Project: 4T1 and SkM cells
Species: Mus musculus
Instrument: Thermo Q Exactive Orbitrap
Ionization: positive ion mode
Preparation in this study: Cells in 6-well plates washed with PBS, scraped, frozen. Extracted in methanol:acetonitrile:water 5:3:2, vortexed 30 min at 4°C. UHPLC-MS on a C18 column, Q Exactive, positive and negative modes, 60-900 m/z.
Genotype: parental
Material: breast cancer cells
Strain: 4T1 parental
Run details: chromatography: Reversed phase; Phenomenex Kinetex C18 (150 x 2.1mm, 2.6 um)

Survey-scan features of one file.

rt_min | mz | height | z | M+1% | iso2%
2.43 | 369.282 | 2.0e3 | - | - | -
2.43 | 759.572 | 1.7e3 | - | - | -
2.43 | 111.055 | 1.6e3 | - | - | -
2.43 | 300.290 | 1.6e3 | - | - | -
2.44 | 300.992 | 1.0e4 | - | - | -
2.44 | 371.276 | 3.0e3 | - | - | -
2.44 | 139.123 | 2.4e3 | - | - | -
2.44 | 215.125 | 2.1e3 | - | - | -
2.44 | 260.897 | 2.0e3 | - | - | -
2.44 | 158.118 | 1.6e3 | - | - | -
2.44 | 144.081 | 1.6e3 | - | - | -
2.45 | 94.053 | 4.7e3 | - | - | -
2.45 | 312.326 | 2.0e3 | - | - | -
2.45 | 153.091 | 1.5e3 | - | - | -
2.46 | 261.242 | 7.9e3 | - | - | -
2.46 | 305.268 | 5.9e3 | - | - | -
2.46 | 327.251 | 5.6e3 | - | - | -
2.46 | 284.331 | 1.7e3 | - | - | -
2.46 | 120.056 | 1.6e3 | - | - | -
2.46 | 224.992 | 1.5e3 | - | - | -
2.46 | 637.305 | 3.0e5 | 1 | 36 | 7
2.46 | 654.332 | 1.2e5 | 1 | 31 | -
2.46 | 696.342 | 6.2e4 | 1 | 39 | -
2.46 | 675.261 | 3.6e4 | - | - | -
2.46 | 659.287 | 3.5e4 | 1 | 38 | -
2.46 | 682.363 | 1.8e4 | - | - | -
2.46 | 700.313 | 1.3e4 | - | - | -
2.46 | 125.084 | 8.0e3 | - | - | -
2.46 | 268.263 | 2.5e3 | - | - | -
2.46 | 758.568 | 2.2e3 | - | - | -
2.46 | 133.105 | 1.7e3 | - | - | -
2.46 | 255.232 | 1.6e3 | - | - | -
2.47 | 213.160 | 2.6e3 | - | - | -
2.47 | 127.123 | 2.3e3 | - | - | -
2.47 | 89.507 | 1.6e3 | - | - | -
2.48 | 228.232 | 2.3e4 | - | - | -
2.48 | 97.040 | 1.5e3 | - | - | -
2.49 | 91.006 | 4.0e3 | - | - | -
2.49 | 476.355 | 2.5e3 | - | - | -
2.50 | 353.121 | 1.3e4 | - | - | -
2.50 | 172.115 | 5.3e3 | - | - | -
2.50 | 531.273 | 4.4e3 | - | - | -
2.50 | 267.268 | 3.1e3 | - | - | -
2.50 | 73.028 | 1.6e3 | - | - | -
2.51 | 168.978 | 1.8e4 | 1 | 9 | -
2.51 | 186.004 | 1.1e4 | - | - | -
2.51 | 512.415 | 8.2e3 | - | - | -
2.51 | 808.582 | 3.4e3 | - | - | -
2.51 | 747.609 | 1.6e3 | - | - | -
2.51 | 468.389 | 7.8e3 | 1 | 29 | -
2.51 | 429.318 | 5.4e3 | 1 | 28 | -
2.51 | 152.017 | 4.8e3 | - | - | -
2.51 | 273.167 | 4.3e3 | - | - | -
2.51 | 517.371 | 3.2e3 | - | - | -
2.51 | 210.004 | 3.1e3 | - | - | -
2.51 | 213.983 | 2.1e3 | - | - | -
2.51 | 391.284 | 2.1e3 | - | - | -
2.51 | 377.212 | 2.0e3 | - | - | -
2.51 | 188.000 | 1.7e3 | - | - | -
2.51 | 91.504 | 1.6e3 | - | - | -
2.51 | 495.388 | 1.5e3 | - | - | -
2.52 | 184.112 | 7.0e3 | - | - | -
2.52 | 354.192 | 3.5e3 | - | - | -
2.52 | 644.494 | 3.0e3 | - | - | -
2.52 | 489.318 | 2.2e3 | - | - | -
2.52 | 446.888 | 1.5e3 | - | - | -
2.53 | 91.006 | 6.0e3 | - | - | -
2.53 | 600.467 | 4.0e3 | - | - | -
2.53 | 345.282 | 3.1e3 | - | - | -
2.53 | 100.039 | 2.0e3 | - | - | -
2.53 | 770.606 | 1.7e3 | - | - | -
2.54 | 526.292 | 7.1e4 | 1 | 33 | 7
2.54 | 179.093 | 9.2e3 | - | - | -
2.54 | 561.397 | 5.6e3 | - | - | -
2.54 | 258.279 | 2.7e3 | - | - | -
2.54 | 584.473 | 2.2e3 | - | - | -
2.54 | 140.082 | 1.9e3 | - | - | -
2.55 | 556.441 | 7.8e3 | 1 | 27 | -
2.55 | 125.084 | 6.9e3 | - | - | -
2.55 | 548.274 | 6.8e3 | 1 | 36 | -
2.55 | 540.446 | 2.8e3 | - | - | -
2.56 | 473.344 | 5.2e3 | - | - | -
2.56 | 280.263 | 3.8e3 | - | - | -
2.56 | 496.420 | 3.6e3 | - | - | -
2.56 | 451.363 | 3.5e3 | - | - | -
2.57 | 424.363 | 6.5e3 | - | - | -
2.57 | 554.287 | 5.2e3 | - | - | -
2.57 | 407.336 | 3.9e3 | - | - | -
2.57 | 85.039 | 2.9e3 | - | - | -
2.57 | 90.977 | 5.3e4 | - | - | -
2.57 | 122.924 | 2.5e4 | - | - | -
2.57 | 84.057 | 2.5e4 | - | - | -
2.57 | 106.950 | 2.3e4 | - | - | -
2.57 | 475.325 | 2.1e4 | 1 | 29 | -
2.57 | 491.299 | 1.5e4 | 1 | 21 | -
2.57 | 112.896 | 1.1e4 | - | - | -
2.57 | 158.964 | 1.1e4 | - | - | -
2.57 | 363.310 | 9.3e3 | - | - | -
2.57 | 190.912 | 8.3e3 | - | - | -
2.57 | 233.078 | 8.2e3 | - | - | -
2.57 | 336.326 | 8.2e3 | - | - | -
2.57 | 341.266 | 7.9e3 | - | - | -
2.57 | 96.922 | 7.6e3 | - | - | -
2.57 | 360.243 | 7.1e3 | - | - | -
2.57 | 326.887 | 6.5e3 | - | - | -
2.57 | 155.154 | 6.1e3 | - | - | -
2.57 | 385.292 | 5.8e3 | - | - | -
2.57 | 380.337 | 5.6e3 | - | - | -
2.57 | 174.128 | 3.5e3 | - | - | -
2.57 | 106.039 | 3.4e3 | - | - | -
2.57 | 89.060 | 3.3e3 | - | - | -
2.57 | 478.835 | 2.8e3 | - | - | -
2.57 | 126.066 | 2.7e3 | - | - | -
2.57 | 230.248 | 2.1e3 | - | - | -
2.57 | 211.123 | 1.6e3 | - | - | -
2.58 | 319.284 | 8.9e3 | - | - | -
2.58 | 125.084 | 8.1e3 | - | - | -
2.58 | 336.311 | 4.9e3 | - | - | -
2.58 | 297.240 | 4.2e3 | - | - | -
2.58 | 259.151 | 2.8e3 | - | - | -
2.58 | 213.160 | 2.5e3 | - | - | -
2.58 | 128.082 | 2.4e3 | - | - | -
2.58 | 305.172 | 2.2e3 | - | - | -
2.58 | 286.274 | 2.2e3 | - | - | -
2.58 | 175.002 | 2.1e3 | - | - | -
2.58 | 215.125 | 2.1e3 | - | - | -
2.58 | 119.090 | 2.1e3 | - | - | -
2.58 | 321.131 | 2.0e3 | - | - | -
2.58 | 98.060 | 2.0e3 | - | - | -
2.58 | 83.039 | 1.8e3 | - | - | -
2.58 | 168.077 | 1.8e3 | - | - | -
2.58 | 111.055 | 1.5e3 | - | - | -
2.59 | 275.258 | 9.3e3 | - | - | -
2.59 | 332.964 | 6.0e3 | - | - | -
2.59 | 757.554 | 1.6e3 | - | - | -
2.60 | 150.113 | 3.0e3 | - | - | -
2.60 | 136.048 | 2.8e3 | - | - | -
2.60 | 256.152 | 2.7e3 | - | - | -
2.60 | 113.034 | 2.5e3 | - | - | -
2.60 | 291.193 | 2.4e3 | - | - | -
2.60 | 199.991 | 2.3e3 | - | - | -
2.60 | 307.166 | 2.2e3 | - | - | -
2.60 | 160.097 | 2.2e3 | - | - | -
2.60 | 303.178 | 2.2e3 | - | - | -
2.60 | 838.628 | 2.2e3 | - | - | -
2.60 | 284.331 | 2.1e3 | - | - | -
2.60 | 145.979 | 1.9e3 | - | - | -
2.60 | 127.050 | 1.9e3 | - | - | -
2.60 | 290.847 | 1.8e3 | - | - | -
2.60 | 234.894 | 1.7e3 | - | - | -
2.60 | 99.092 | 1.6e3 | - | - | -
2.60 | 83.085 | 1.5e3 | - | - | -
2.60 | 158.096 | 1.5e3 | - | - | -
2.61 | 352.321 | 7.1e3 | - | - | -
2.62 | 228.232 | 9.7e3 | - | - | -
2.62 | 353.121 | 1.6e3 | - | - | -
2.63 | 152.082 | 5.5e3 | - | - | -
2.63 | 126.074 | 4.3e3 | - | - | -
2.63 | 405.204 | 3.9e3 | - | - | -
2.63 | 200.165 | 3.0e3 | - | - | -
2.63 | 133.063 | 2.7e3 | - | - | -
2.63 | 368.153 | 2.5e3 | - | - | -
2.63 | 65.019 | 1.9e3 | - | - | -
2.63 | 130.123 | 1.8e3 | - | - | -
2.63 | 358.368 | 1.8e3 | - | - | -
2.63 | 85.061 | 1.6e3 | - | - | -
2.63 | 166.086 | 1.6e3 | - | - | -
2.63 | 368.425 | 5.2e3 | - | - | -
2.63 | 614.484 | 4.6e3 | - | - | -
2.63 | 509.404 | 2.7e3 | - | - | -
2.64 | 482.405 | 9.8e3 | - | - | -
2.64 | 300.290 | 8.8e3 | - | - | -
2.64 | 419.315 | 2.6e3 | - | - | -
2.64 | 174.149 | 2.2e3 | - | - | -
2.64 | 462.861 | 2.1e3 | - | - | -
2.64 | 492.302 | 2.0e3 | - | - | -
2.64 | 547.360 | 1.7e3 | - | - | -
2.64 | 135.117 | 1.7e3 | - | - | -
2.64 | 553.430 | 1.7e3 | - | - | -
2.65 | 369.351 | 3.9e4 | 1 | 29 | 5
2.65 | 526.431 | 1.1e4 | 1 | 34 | -
2.65 | 438.379 | 9.6e3 | 1 | 33 | -
2.65 | 174.938 | 7.1e3 | - | - | -
2.65 | 570.457 | 6.7e3 | - | - | -
2.65 | 487.360 | 6.7e3 | - | - | -
2.65 | 531.386 | 4.8e3 | - | - | -
2.65 | 510.437 | 4.6e3 | - | - | -
2.65 | 575.413 | 4.2e3 | - | - | -
2.65 | 111.522 | 4.1e3 | - | - | -
2.65 | 554.463 | 3.5e3 | - | - | -
2.65 | 444.337 | 2.3e3 | - | - | -
2.65 | 159.028 | 2.3e3 | - | - | -
2.65 | 88.087 | 2.2e3 | - | - | -
2.65 | 289.274 | 2.1e3 | - | - | -
2.65 | 619.439 | 2.0e3 | - | - | -
2.65 | 189.052 | 2.0e3 | - | - | -
2.65 | 145.122 | 1.7e3 | - | - | -
2.65 | 266.842 | 1.6e3 | - | - | -
2.65 | 221.186 | 1.5e3 | - | - | -
2.66 | 377.326 | 7.5e3 | - | - | -
